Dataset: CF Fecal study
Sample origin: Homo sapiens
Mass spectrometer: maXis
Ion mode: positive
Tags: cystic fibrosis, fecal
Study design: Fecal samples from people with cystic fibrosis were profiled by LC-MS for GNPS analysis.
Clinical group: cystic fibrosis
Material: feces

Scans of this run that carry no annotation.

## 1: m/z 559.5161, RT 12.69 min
strong (>30%): 559.5189
medium (5-30%): 557.4146

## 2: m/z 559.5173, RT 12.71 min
strong (>30%): 559.5182
weak (<5%): 147.1005

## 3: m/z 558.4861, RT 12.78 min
strong (>30%): 558.4856
medium (5-30%): 556.3593

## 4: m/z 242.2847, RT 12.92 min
strong (>30%): 242.2853
medium (5-30%): 241.1068

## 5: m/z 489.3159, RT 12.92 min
strong (>30%): 489.3159
medium (5-30%): 267.1182 234.0683 219.0616 218.0546 217.0589 216.0567 202.0640 201.0317 200.0613 199.0511 174.9973 173.0031 151.0047 149.0016
weak (<5%): 487.3599 297.1252 283.1124 269.0813 229.0687 187.0493 152.0065

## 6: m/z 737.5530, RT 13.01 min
strong (>30%): 737.5512
medium (5-30%): 735.5840 735.4730 690.5149 689.5136

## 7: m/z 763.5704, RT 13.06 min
strong (>30%): 763.5704
medium (5-30%): 243.0847

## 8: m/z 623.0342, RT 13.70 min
strong (>30%): 623.0363 558.0119 540.0060 477.9945 475.9969 455.9821 433.9824 415.9703 413.9731 398.9597 331.9554
medium (5-30%): 411.9794 292.9211

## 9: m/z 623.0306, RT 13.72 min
strong (>30%): 623.0290 558.0110 540.0075 477.9862 475.9907 455.9817 413.9746 393.9698 351.9546 125.9901
medium (5-30%): 353.9585 331.9567 138.0553

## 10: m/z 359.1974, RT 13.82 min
strong (>30%): 359.1978 357.1847
medium (5-30%): 357.2266 307.9179 302.1756 301.1786 299.1776 298.1721 297.1604 229.0982 201.0715 187.0540 173.0008 159.0220 147.0075 145.0063
weak (<5%): 327.1730 322.8503 300.1856 199.0477 172.0283 165.0161

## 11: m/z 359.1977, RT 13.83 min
strong (>30%): 359.1980 357.1850
medium (5-30%): 327.1696 301.1770 299.1765 297.1677 271.8462 259.0793 221.0472 217.1135 215.0892 197.0096 191.0099 187.0534 185.0393 177.0332 173.0165 165.0146 163.0181 159.0222 153.0162 149.0005 146.9364 145.0069
weak (<5%): 203.0818 202.0768 201.0327 175.0405

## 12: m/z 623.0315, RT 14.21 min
strong (>30%): 623.0278 540.9982 540.0074 477.9877 455.9861 415.9677 393.9694
medium (5-30%): 558.0196 475.9989 416.9698 414.9673 413.9716 395.9645 391.9814 355.9336 351.9655 333.9472 332.9382 331.9503 329.9553 311.9471 309.9553 290.9254 289.9433 288.9316 269.9346 254.9348 250.9095

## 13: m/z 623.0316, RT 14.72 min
strong (>30%): 623.0302 558.0137 541.0049 540.0067 477.9902 475.9939 455.9848 413.9738 393.9705 309.9516
medium (5-30%): 476.9912 457.9858 456.9979 415.9720 395.9661 371.9586 352.9425 334.9262 331.9551 311.9474 311.0039 292.9229 290.9269 287.9441 269.9391 247.9366 212.9189 125.9929

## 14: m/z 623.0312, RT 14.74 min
strong (>30%): 623.0286 558.0141 540.0045 477.9857 475.9919 455.9890 393.9690 351.9566 331.9552 311.9467
medium (5-30%): 559.0123 415.9706 413.9772 411.9780 373.9678 371.9691 353.9573 352.9520 336.9572 334.9343 309.9547 291.9375 289.9437 287.9468 247.9348 245.9389 243.9444 191.9559
